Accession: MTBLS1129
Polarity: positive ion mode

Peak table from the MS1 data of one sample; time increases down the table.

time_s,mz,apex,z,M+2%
24,136.059,2.1e4,-,-
24,112.048,2.0e4,-,-
24,188.125,1.9e4,-,-
24,271.683,1.8e4,-,-
24,375.222,1.5e4,1,-
24,303.199,1.2e4,-,-
24,432.242,1.0e4,-,-
24,187.106,9.8e3,-,-
24,373.218,9.4e3,-,-
24,627.386,9.1e3,-,-
24,530.298,8.6e3,-,-
24,487.289,8.0e3,-,-
24,152.054,7.7e3,-,-
24,238.036,6.3e3,-,-
24,499.117,6.2e3,-,-
24,319.137,6.2e3,-,-
24,371.108,6.0e3,-,-
24,172.130,5.9e3,-,-
24,405.208,3.3e4,1,-
24,125.068,1.3e4,-,-
24,271.151,9.0e3,-,-
24,400.235,7.3e3,-,-
24,192.157,6.7e3,-,-
24,363.071,5.7e3,-,-
24,204.380,1.3e4,-,-
24,580.322,5.4e3,-,-
25,193.927,8.6e3,1,-
25,270.952,7.2e3,-,-
25,296.064,2.0e4,1,-
26,204.995,1.0e4,-,-
26,265.020,8.4e3,-,-
26,279.089,7.0e3,-,-
26,229.152,6.8e3,-,-
26,204.992,1.0e4,-,-
26,203.148,1.6e4,-,-
26,161.977,8.2e3,-,-
27,136.929,2.7e4,-,-
27,280.092,6.2e3,-,-
27,195.965,1.9e4,-,-
27,646.038,1.4e4,1,7
28,218.980,1.2e4,-,-
29,172.973,6.7e3,-,-
29,113.961,2.0e4,-,-
30,110.007,2.1e4,-,-
30,128.948,1.6e4,-,-
30,156.039,8.2e3,-,-
30,159.967,6.2e3,-,-
30,167.011,5.4e3,-,-
30,123.038,5.3e3,-,-
31,316.052,3.8e4,-,-
31,88.951,3.1e4,-,-
31,77.036,1.6e4,-,-
31,88.020,1.4e4,-,-
31,300.044,5.3e3,-,-
32,202.037,1.2e4,-,-
32,125.069,8.7e3,-,-
32,280.091,8.5e3,-,-
32,118.087,8.2e3,-,-
32,360.223,5.4e3,-,-
32,527.159,2.8e4,1,-
32,386.238,1.1e4,-,-
32,515.143,1.0e4,2,-
32,259.137,1.0e4,-,-
32,186.113,9.8e3,-,-
32,543.128,8.3e3,1,-
32,189.122,5.9e3,-,-
32,434.119,5.9e3,-,-
32,363.068,5.5e3,-,-
33,113.035,2.9e4,-,-
33,361.184,2.7e4,1,-
33,112.050,2.1e4,-,-
33,303.202,1.2e4,-,-
33,517.261,7.4e3,-,-
33,416.226,7.1e3,-,-
33,304.160,6.0e3,-,-
33,364.064,1.5e4,-,-
33,324.058,1.1e4,-,-
33,201.007,3.8e4,-,-
33,110.012,3.7e4,-,-
33,237.027,3.5e4,-,-
33,152.003,3.1e4,1,-
33,110.975,3.0e4,-,-
33,226.961,2.5e4,-,-
33,188.023,2.5e4,-,-
33,128.986,2.2e4,-,-
33,136.023,1.9e4,-,-
33,309.049,1.9e4,-,-
33,119.019,1.7e4,-,-
33,236.070,1.4e4,-,-
33,173.013,9.6e3,-,-
33,98.984,8.9e3,-,-
33,154.033,8.4e3,-,-
33,316.988,6.1e3,-,-
33,304.959,5.8e3,-,-
34,113.964,3.1e4,1,5
34,170.013,2.8e4,1,-
34,297.014,2.1e4,-,-
34,252.988,1.4e4,-,-
34,315.024,8.1e3,-,-
34,375.010,7.1e3,-,-
34,346.997,1.6e4,-,-
34,145.049,1.1e4,-,-
34,204.383,8.2e3,-,-
34,302.967,6.9e3,-,-
34,392.999,5.9e3,-,-
34,271.687,1.2e4,-,-
34,96.044,7.6e3,-,-
34,158.505,5.3e3,-,-
35,265.023,2.8e4,-,-
35,135.027,6.3e3,-,-
35,324.043,1.5e4,1,-
35,346.036,7.4e3,-,-
35,300.009,5.9e3,-,-
35,179.049,6.8e3,-,-
36,137.898,2.4e4,-,-
36,193.003,2.3e4,-,-
36,272.967,2.1e4,-,-
36,357.037,2.0e4,-,-
36,311.031,1.4e4,1,-
36,156.019,1.0e4,2,-
36,120.019,9.4e3,-,-
36,239.006,6.5e3,-,-
36,206.020,5.8e3,-,-
36,110.034,3.4e4,-,-
36,205.021,2.3e4,-,-
36,374.026,1.6e4,1,-
36,409.001,1.6e4,1,-
36,295.064,1.2e4,-,-
36,117.518,9.5e3,-,-
36,236.970,8.0e3,-,-
36,108.513,7.4e3,-,-
36,94.040,6.2e3,-,-
36,237.989,2.0e4,-,-
36,499.028,8.4e3,1,-
36,613.155,6.0e3,1,-
37,613.162,6.1e3,-,-
37,258.943,6.4e3,-,-
38,213.014,5.8e3,-,-
38,422.026,5.7e3,-,-
38,229.152,1.2e4,-,-
38,347.024,1.1e4,-,-
38,404.016,1.0e4,-,-
38,128.951,1.8e4,-,-
38,229.155,1.3e4,-,-
40,254.112,5.4e3,-,-
40,282.119,1.5e4,1,7
40,150.076,5.7e3,-,-
40,405.208,3.0e4,1,3
41,130.050,1.1e4,-,-
41,269.529,7.4e3,-,-
41,255.003,6.4e3,-,-
41,236.992,3.3e4,-,-
41,136.062,2.7e4,-,-
41,250.093,1.0e4,1,-
41,202.518,8.2e3,-,-
41,290.134,7.9e3,-,-
41,232.013,7.0e3,-,-
41,223.032,1.0e4,2,-
42,326.056,1.3e4,1,-
42,241.156,1.3e4,-,-
44,236.070,1.7e4,-,-
44,326.054,1.4e4,-,-
44,165.045,6.2e3,-,-
45,79.018,6.2e3,-,-
45,167.012,5.4e3,-,-
45,236.995,5.5e3,-,-
45,141.958,3.1e4,-,-
45,123.040,5.9e3,-,-
45,139.018,5.4e3,-,-
46,236.070,1.8e4,-,-
47,218.151,7.1e3,-,-
47,316.051,5.3e3,-,-
48,347.034,5.6e3,-,-
48,346.017,6.4e3,-,-
49,346.022,6.2e3,-,-
49,192.008,5.5e3,-,-
49,329.215,7.7e3,1,-
49,181.026,6.9e3,-,-
49,261.057,1.9e4,-,-
49,171.535,1.3e4,-,-
49,313.052,9.1e3,-,-
50,203.008,1.3e4,-,-
50,162.529,1.1e4,-,-
50,364.065,9.8e3,-,-
50,269.160,2.5e4,-,-
50,113.034,1.9e4,-,-
51,268.060,1.1e4,-,-
51,317.218,5.4e3,-,-
51,401.047,1.5e4,-,-
51,216.017,1.2e4,-,-
51,198.007,1.0e4,-,-
51,464.097,8.9e3,1,-
51,156.980,1.7e4,-,-
51,338.054,1.7e4,1,-
51,204.063,2.0e4,1,-
51,118.064,1.6e4,-,-
51,103.053,5.7e3,-,-
52,121.064,1.4e4,1,-
52,317.997,1.2e4,1,-
52,283.024,1.1e4,-,-
